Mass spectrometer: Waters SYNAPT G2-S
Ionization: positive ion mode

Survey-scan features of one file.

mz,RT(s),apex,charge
133.100,1472,1.2e3,-
367.233,1472,1.2e3,2
297.716,1472,1.2e3,2
293.186,1472,1.2e3,-
380.748,1472,1.1e3,2
410.261,1472,1.1e3,-
147.097,1472,1.1e3,-
212.157,1472,1.1e3,-
385.249,1472,1.0e3,-
335.198,1472,1.0e3,-
439.744,1472,9.9e2,-
322.231,1472,9.9e2,2
440.244,1472,9.6e2,-
304.232,1472,9.5e2,-
246.193,1472,9.4e2,-
113.986,1472,9.3e2,-
404.238,1472,9.2e2,-
697.396,1472,8.9e2,-
254.696,1472,8.8e2,-
434.773,1472,8.6e2,-
344.728,1472,8.6e2,-
357.727,1472,8.6e2,-
116.949,1472,8.2e2,-
275.207,1472,8.2e2,-
407.260,1472,8.2e2,-
289.201,1472,8.0e2,-
249.161,1472,8.0e2,-
348.197,1472,7.8e2,-
409.317,1472,7.7e2,-
227.194,1472,7.6e2,-
246.165,1472,7.6e2,-
301.703,1472,7.4e2,-
344.231,1472,7.3e2,-
583.329,1472,7.0e2,-
346.240,1472,6.9e2,-
375.751,1472,6.6e2,-
376.203,1472,6.3e2,-
225.161,1472,6.2e2,-
294.237,1472,6.0e2,-
232.183,1472,5.9e2,-
204.647,1472,5.7e2,-
283.202,1472,5.7e2,-
461.232,1472,5.6e2,-
273.212,1474,1.3e3,-
232.168,1474,1.3e3,-
197.639,1474,1.3e3,-
60.082,1474,1.2e3,-
296.725,1474,1.1e3,-
289.718,1474,1.1e3,-
169.110,1474,1.1e3,-
282.218,1474,1.0e3,-
323.199,1474,1.0e3,-
342.751,1474,1.0e3,-
396.285,1474,7.8e2,-
496.760,1474,7.5e2,-
324.742,1474,7.4e2,-
323.729,1474,7.2e2,-
419.260,1474,6.9e2,-
374.225,1474,5.8e2,-
215.106,1476,9.4e2,-
266.675,1476,9.3e2,-
308.235,1476,9.3e2,-
378.740,1476,8.5e2,2
490.257,1476,8.5e2,-
401.745,1476,7.6e2,2
277.690,1476,5.7e2,-
394.241,1478,6.4e2,-
251.138,1478,6.3e2,-
307.702,1478,5.7e2,-
343.725,1480,9.3e2,-
302.695,1480,7.3e2,-
240.182,1484,1.3e3,-
403.738,1484,6.0e2,-
245.644,1484,1.0e3,-
221.678,1484,6.4e2,-
366.215,1484,6.0e2,-
275.178,1486,9.8e2,-
294.670,1486,8.5e2,-
310.713,1486,1.0e3,-
376.738,1486,7.2e2,-
445.255,1486,6.5e2,-
398.753,1487,7.7e2,-
493.277,1487,1.1e3,-
206.169,1487,7.9e2,-
307.237,1487,7.4e2,-
422.241,1487,6.6e2,-
316.229,1488,7.9e2,-
365.733,1488,7.5e2,-
209.173,1488,6.3e2,-
316.732,1488,6.0e2,-
365.236,1490,1.2e3,-
503.294,1492,7.5e2,-
297.200,1492,6.0e2,-
292.144,1492,7.9e2,-
309.711,1493,1.0e3,-
358.219,1493,6.9e2,-
239.147,1495,6.5e2,-
